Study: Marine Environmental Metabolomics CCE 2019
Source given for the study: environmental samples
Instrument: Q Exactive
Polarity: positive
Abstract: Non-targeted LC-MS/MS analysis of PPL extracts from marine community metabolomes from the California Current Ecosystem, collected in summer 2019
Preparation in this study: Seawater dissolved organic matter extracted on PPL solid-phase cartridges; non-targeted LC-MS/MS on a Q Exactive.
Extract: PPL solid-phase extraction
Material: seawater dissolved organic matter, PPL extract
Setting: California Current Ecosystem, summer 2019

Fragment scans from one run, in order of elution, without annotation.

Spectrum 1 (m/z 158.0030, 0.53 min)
78.998:24 97.008:57 106.992:95 125.003:100

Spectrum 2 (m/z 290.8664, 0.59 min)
80.949:53 82.946:66 126.896:43 157.101:6 164.921:100 187.058:10 198.975:7 199.112:5 222.879:20 222.941:28 233.064:9 245.117:7 273.058:18 273.150:6

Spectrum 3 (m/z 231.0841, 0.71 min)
83.050:3 95.049:2 111.045:3 125.060:2 128.071:2 139.039:2 146.082:3 153.055:2 171.118:2 185.097:2 199.059:2 202.124:2 213.090:2 231.085:100

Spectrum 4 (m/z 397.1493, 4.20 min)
173.096:50 227.107:57 255.103:55 273.113:54 301.108:50 315.123:66 319.121:55 333.135:76 361.128:78 362.124:59 365.133:57 379.141:99 380.134:100 397.154:73

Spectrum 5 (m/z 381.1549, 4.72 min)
157.101:37 173.096:41 215.107:51 229.122:49 257.117:46 271.134:48 299.129:52 303.125:45 317.140:62 345.134:56 349.139:69 363.147:74 364.139:49 381.160:100

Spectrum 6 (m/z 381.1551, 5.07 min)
215.107:55 229.122:55 243.100:45 257.117:59 271.134:52 299.129:62 303.125:54 317.139:76 335.151:51 345.134:65 349.095:55 349.138:69 363.143:96 381.159:100

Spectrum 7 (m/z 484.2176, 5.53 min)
283.133:48 297.149:44 325.144:54 343.155:49 371.150:47 385.166:65 389.165:45 403.180:78 413.157:52 417.160:48 431.171:97 449.139:56 449.191:100 484.224:63

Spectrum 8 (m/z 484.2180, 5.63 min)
227.107:37 325.144:42 343.155:40 371.149:59 385.166:61 389.115:39 389.165:58 403.181:85 417.162:44 421.195:42 431.171:99 435.176:37 449.188:100 467.201:46

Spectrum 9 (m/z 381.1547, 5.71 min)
173.096:65 215.107:70 229.122:73 243.101:77 257.117:85 299.128:81 303.124:83 317.139:89 335.150:66 345.134:62 345.171:63 349.132:74 363.145:100 381.151:95

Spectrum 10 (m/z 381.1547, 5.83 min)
201.091:59 215.107:74 229.122:84 243.102:63 257.118:82 271.133:60 275.128:62 285.113:71 299.164:67 303.123:91 317.139:83 345.171:61 363.144:90 381.150:100

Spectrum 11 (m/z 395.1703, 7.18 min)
157.101:59 211.112:60 215.107:63 229.122:72 243.138:61 257.117:83 271.133:72 285.112:71 299.128:60 303.123:59 317.139:88 363.143:58 377.155:61 395.169:100

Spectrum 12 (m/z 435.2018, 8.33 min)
105.071:63 107.086:67 109.065:81 119.086:73 133.101:66 135.081:62 145.102:63 149.097:61 159.117:68 211.113:65 255.138:61 297.149:63 357.170:100 403.176:69

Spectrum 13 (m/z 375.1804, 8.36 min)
119.086:30 145.101:29 157.101:28 199.112:29 209.133:33 255.139:33 269.154:31 297.149:57 315.159:38 329.175:29 343.154:36 357.169:40 357.209:33 375.179:100

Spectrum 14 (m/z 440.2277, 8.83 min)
104.107:85 184.073:79 253.123:42 271.134:43 285.149:68 313.144:73 317.175:40 331.154:56 345.171:90 363.181:46 373.165:79 391.177:100 405.189:59 423.205:57

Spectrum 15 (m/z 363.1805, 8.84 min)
157.102:36 211.112:39 221.116:39 225.128:45 243.139:44 257.154:39 271.133:40 285.149:66 303.159:49 313.144:41 331.154:46 345.170:46 345.207:35 363.179:100

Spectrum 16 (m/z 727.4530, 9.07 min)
83.050:6 119.086:6 121.065:6 121.101:6 137.059:6 145.065:6 156.102:8 161.096:7 304.848:6 345.143:7 373.307:6 691.429:6 709.439:11 727.456:100

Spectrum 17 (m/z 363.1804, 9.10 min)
157.101:52 171.117:45 173.096:42 197.133:42 225.127:58 229.122:48 243.138:80 257.154:46 271.133:54 285.149:67 303.159:58 331.155:64 345.170:56 363.179:100

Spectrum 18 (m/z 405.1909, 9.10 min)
107.086:24 119.086:27 133.102:24 145.101:24 157.102:24 171.117:27 225.129:26 253.124:27 267.138:25 313.144:26 327.159:30 373.165:30 387.220:32 405.190:100

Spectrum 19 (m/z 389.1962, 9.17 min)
107.086:30 119.086:27 133.101:24 145.101:25 157.101:27 171.117:23 173.096:24 283.170:25 297.149:30 311.165:31 329.175:26 357.170:30 371.185:33 389.195:100

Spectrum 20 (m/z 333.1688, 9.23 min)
135.081:9 159.117:8 171.117:11 199.112:10 213.127:12 227.143:8 241.122:10 255.138:10 273.149:14 287.165:8 301.144:11 315.159:9 315.196:14 333.168:100

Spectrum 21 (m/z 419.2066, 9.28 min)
93.070:31 95.086:32 107.086:41 109.065:39 119.086:33 133.101:37 149.096:38 171.116:32 173.096:36 281.154:36 327.159:31 341.175:35 401.192:33 419.212:100

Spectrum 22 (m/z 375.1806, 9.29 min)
119.086:30 145.101:29 171.117:30 223.113:29 237.129:31 241.122:33 255.138:31 269.154:28 283.134:29 297.149:50 315.160:42 343.155:44 357.207:39 375.179:100

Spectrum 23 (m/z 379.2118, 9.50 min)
119.086:50 136.043:58 145.101:45 157.101:49 159.117:44 199.113:46 216.124:61 217.125:100 241.123:46 269.152:47 287.165:49 301.180:66 329.175:50 347.187:46

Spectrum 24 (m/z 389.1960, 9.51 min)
93.070:28 95.086:24 107.086:26 119.086:37 157.101:29 171.117:25 283.169:24 297.148:24 311.164:34 315.158:45 329.174:24 357.169:48 371.182:28 389.194:100

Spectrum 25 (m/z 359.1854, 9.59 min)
95.086:28 105.070:28 157.101:29 211.112:33 225.128:35 239.106:31 239.144:32 267.138:33 281.154:35 285.148:35 299.165:56 327.159:41 341.175:45 359.184:100

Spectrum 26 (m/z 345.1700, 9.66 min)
95.086:43 119.086:48 137.060:63 157.101:44 183.117:42 197.133:42 211.112:47 225.128:48 239.143:42 267.138:49 285.149:73 313.143:53 327.196:57 345.169:100

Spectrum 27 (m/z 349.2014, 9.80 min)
107.086:59 119.086:64 133.101:65 145.101:61 159.117:71 173.096:58 215.107:57 229.123:70 257.154:61 271.169:82 289.145:70 317.175:100 331.191:67 349.205:80

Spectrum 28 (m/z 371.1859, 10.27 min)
81.071:51 95.086:63 105.070:38 107.086:48 109.102:49 119.086:39 121.102:49 159.117:38 268.264:73 279.139:38 311.165:57 339.197:58 353.212:44 371.183:100
